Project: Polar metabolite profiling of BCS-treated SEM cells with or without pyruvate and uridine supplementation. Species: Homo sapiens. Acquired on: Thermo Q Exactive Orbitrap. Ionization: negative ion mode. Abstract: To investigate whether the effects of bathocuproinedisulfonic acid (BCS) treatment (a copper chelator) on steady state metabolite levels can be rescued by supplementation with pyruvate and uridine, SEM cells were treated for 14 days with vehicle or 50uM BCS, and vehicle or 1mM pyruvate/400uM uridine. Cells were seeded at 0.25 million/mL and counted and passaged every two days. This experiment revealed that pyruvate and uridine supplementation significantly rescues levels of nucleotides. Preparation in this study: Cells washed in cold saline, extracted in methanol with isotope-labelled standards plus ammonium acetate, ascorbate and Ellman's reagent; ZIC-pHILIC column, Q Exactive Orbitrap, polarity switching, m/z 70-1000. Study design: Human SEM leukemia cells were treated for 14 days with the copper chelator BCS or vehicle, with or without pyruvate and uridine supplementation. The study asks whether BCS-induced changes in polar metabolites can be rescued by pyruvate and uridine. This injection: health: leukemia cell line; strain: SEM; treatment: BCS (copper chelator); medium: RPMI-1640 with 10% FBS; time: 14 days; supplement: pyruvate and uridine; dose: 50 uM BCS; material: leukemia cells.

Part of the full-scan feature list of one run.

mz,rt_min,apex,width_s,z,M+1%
214.987,4.69,2.6e6,57,-,-
394.752,4.70,4.0e6,4,-,-
394.882,4.70,1.7e6,5,-,-
257.869,4.71,5.0e6,11,-,-
87.996,4.71,3.9e6,13,-,-
138.980,4.71,1.8e6,6,-,-
200.013,4.71,1.7e6,35,-,-
88.106,4.71,1.5e6,12,-,-
94.996,4.73,3.0e6,6,-,-
112.987,4.73,2.3e6,16,-,-
198.986,4.73,1.6e6,22,-,-
232.986,4.76,3.0e6,13,-,-
795.940,4.76,2.4e6,9,-,-
123.986,4.76,2.1e6,57,-,-
822.913,4.76,1.6e6,6,-,-
395.035,4.78,3.3e6,8,-,-
257.981,4.78,2.2e9,108,-,-
259.984,4.78,2.4e8,108,1,9
174.984,4.78,8.4e6,101,-,-
107.991,4.78,5.1e6,26,-,-
201.992,4.78,3.5e6,92,-,-
262.983,4.78,2.6e6,7,-,-
229.016,4.78,1.8e6,8,-,-
395.007,4.80,6.2e6,37,-,-
273.976,4.81,4.4e7,106,-,-
87.885,4.81,1.3e7,44,-,-
87.996,4.81,3.6e6,6,-,-
395.995,4.81,1.8e6,7,-,-
232.974,4.83,1.7e7,95,-,-
203.995,4.83,6.4e6,104,-,-
258.026,4.83,1.8e6,50,-,-
394.750,4.86,4.0e6,7,-,-
189.992,4.86,1.6e6,13,-,-
278.983,4.86,1.3e6,41,-,-
262.983,4.88,1.9e6,7,-,-
396.022,4.88,1.6e6,7,-,-
229.986,4.88,2.0e8,107,-,-
244.974,4.88,6.5e6,89,-,-
168.045,4.88,2.2e6,19,-,-
352.981,4.88,2.1e6,44,-,-
173.007,4.88,1.9e6,10,-,-
124.987,4.88,1.9e6,72,-,-
258.018,4.90,2.6e6,85,-,-
257.865,4.90,2.2e6,22,-,-
258.984,4.90,3.1e8,107,-,-
303.974,4.90,3.6e7,107,-,-
110.991,4.90,2.8e7,10,-,-
257.970,4.90,1.5e7,107,-,-
258.088,4.90,5.6e6,5,-,-
395.168,4.90,4.4e6,5,-,-
261.974,4.90,2.8e6,6,-,-
167.988,4.90,1.8e6,7,-,-
395.035,4.92,3.4e6,9,-,-
87.996,4.93,5.5e6,13,-,-
258.097,4.93,3.5e6,16,-,-
395.183,4.93,2.9e6,8,-,-
791.017,4.93,1.8e6,7,-,-
88.107,4.93,1.8e6,25,-,-
154.996,4.93,1.7e6,10,-,-
176.984,4.93,1.3e6,7,-,-
258.010,4.95,6.5e6,13,-,-
394.743,4.95,1.9e6,16,-,-
217.986,4.95,6.2e6,104,-,-
229.016,4.95,1.9e6,6,-,-
795.941,4.95,1.9e6,10,-,-
205.974,4.95,1.7e6,12,-,-
214.995,4.98,1.7e6,6,-,-
395.926,5.00,1.5e6,16,-,-
138.020,5.00,2.7e7,91,-,-
200.018,5.00,1.9e7,104,-,-
257.873,5.00,5.8e6,16,-,-
206.990,5.00,1.8e6,9,-,-
275.979,5.03,4.6e7,107,-,-
351.979,5.03,1.3e7,105,-,-
352.970,5.03,7.8e6,104,-,-
171.988,5.03,7.0e6,104,-,-
229.959,5.03,4.0e6,9,-,-
201.002,5.03,2.9e6,64,-,-
94.996,5.03,2.9e6,18,-,-
177.979,5.03,2.7e6,107,-,-
198.002,5.03,2.2e6,64,-,-
202.987,5.03,2.1e6,18,-,-
197.977,5.03,1.7e6,6,-,-
88.107,5.03,1.6e6,6,-,-
140.990,5.03,1.6e6,25,-,-
257.953,5.05,8.2e6,79,-,-
395.007,5.07,7.9e6,9,-,-
307.015,5.07,1.5e6,9,-,-
245.981,5.08,9.0e6,98,-,-
106.996,5.08,3.2e6,13,-,-
225.997,5.08,2.8e6,4,-,-
215.987,5.08,1.7e6,9,-,-
87.996,5.10,4.4e6,6,-,-
228.978,5.12,4.3e6,73,-,-
301.011,5.12,2.7e6,82,-,-
335.016,5.12,1.4e6,13,-,-
87.885,5.15,1.7e7,16,-,-
189.992,5.15,1.7e6,10,-,-
350.975,5.17,8.3e7,109,-,-
231.982,5.17,1.9e7,104,-,-
204.979,5.17,5.8e6,94,-,-
258.087,5.17,3.7e6,4,-,-
123.986,5.17,2.3e6,29,-,-
124.987,5.17,2.0e6,23,-,-
246.985,5.17,1.7e6,7,-,-
202.987,5.17,1.7e6,9,-,-
173.007,5.17,1.4e6,9,-,-
213.992,5.20,1.3e7,100,-,-
275.972,5.20,4.7e6,101,-,-
258.099,5.20,1.4e6,10,-,-
216.979,5.22,5.5e6,97,-,-
262.987,5.22,2.7e6,89,-,-
88.106,5.22,2.0e6,10,-,-
228.997,5.22,1.6e6,28,-,-
200.013,5.22,1.4e6,23,-,-
306.949,5.24,1.9e6,48,-,-
260.980,5.25,2.7e7,36,-,-
227.005,5.25,1.5e7,92,-,-
172.023,5.25,7.5e6,104,-,-
256.973,5.25,3.8e6,84,-,-
394.762,5.25,3.6e6,6,-,-
138.991,5.25,2.5e6,12,-,-
258.010,5.27,6.5e6,28,-,-
231.990,5.27,2.2e7,102,-,-
87.885,5.27,1.8e7,9,-,-
199.010,5.27,1.3e7,107,-,-
151.981,5.27,6.8e6,107,-,-
212.984,5.27,2.5e6,91,-,-
207.982,5.27,2.0e6,15,-,-
212.018,5.27,1.9e6,18,-,-
235.977,5.27,1.9e6,15,-,-
199.982,5.29,7.2e6,89,-,-
87.883,5.29,5.5e6,37,-,-
395.000,5.29,4.9e6,7,-,-
304.977,5.32,6.3e6,38,-,-
352.981,5.32,2.5e6,18,-,-
188.984,5.32,1.6e6,6,-,-
257.937,5.34,2.1e6,28,-,-
110.991,5.34,2.7e7,15,-,-
230.990,5.34,2.5e7,104,-,-
87.996,5.34,5.9e6,15,-,-
123.999,5.34,4.1e6,89,-,-
791.017,5.34,2.7e6,15,-,-
234.969,5.34,1.9e6,27,-,-
257.995,5.37,1.6e7,107,-,-
394.930,5.37,6.6e6,100,-,-
98.743,5.37,5.0e6,89,-,-
232.986,5.37,2.9e6,16,-,-
94.996,5.37,2.7e6,16,-,-
138.986,5.39,2.9e8,108,1,6
259.977,5.39,2.0e8,108,-,-
197.987,5.39,1.5e8,110,-,-
107.991,5.39,5.3e6,32,-,-
201.021,5.39,2.4e6,39,-,-
394.923,5.41,1.2e7,37,-,-
305.970,5.41,3.3e6,60,-,-
169.992,5.42,1.3e8,107,1,7
258.091,5.42,5.9e6,21,-,-
106.996,5.42,3.0e6,10,-,-
189.992,5.42,1.6e6,6,-,-
367.008,5.42,1.4e6,7,-,-
170.991,5.42,1.3e6,9,-,-
394.882,5.44,2.2e6,6,-,-
261.980,5.44,1.9e7,107,-,-
257.993,5.44,1.4e7,98,-,-
198.990,5.44,1.3e7,108,-,-
277.995,5.44,4.9e6,35,-,-
398.967,5.47,5.2e6,79,-,-
185.969,5.47,4.6e6,95,-,-
207.982,5.47,2.0e6,10,-,-
175.982,5.47,1.7e6,7,-,-
200.013,5.47,1.6e6,22,-,-
173.007,5.47,1.5e6,13,-,-
139.989,5.49,2.0e7,9,-,-
233.981,5.49,1.4e7,104,-,-
230.981,5.49,6.2e6,7,-,-
277.975,5.49,5.0e6,91,-,-
309.984,5.49,5.0e6,65,-,-
162.002,5.49,4.2e6,95,-,-
171.015,5.49,3.8e6,92,-,-
88.107,5.49,2.3e6,31,-,-
201.002,5.49,2.1e6,9,-,-
353.974,5.49,1.8e6,9,-,-
307.127,5.49,1.4e6,19,-,-
395.947,5.51,5.0e6,6,-,-
122.991,5.51,3.9e7,41,-,-
242.982,5.51,1.3e7,107,-,-
257.999,5.51,6.8e6,73,-,-
184.023,5.51,2.3e6,31,-,-
108.003,5.51,1.4e6,25,-,-
215.987,5.51,1.3e6,6,-,-
305.978,5.51,1.3e6,10,-,-
307.989,5.53,4.7e7,104,-,-
306.949,5.53,2.0e6,18,-,-
395.926,5.53,1.9e6,37,-,-
306.956,5.53,1.6e6,15,-,-
153.997,5.54,1.7e8,101,-,-
140.982,5.54,1.4e7,15,-,-
261.995,5.54,4.0e6,61,-,-
790.942,5.56,4.5e8,73,1,36
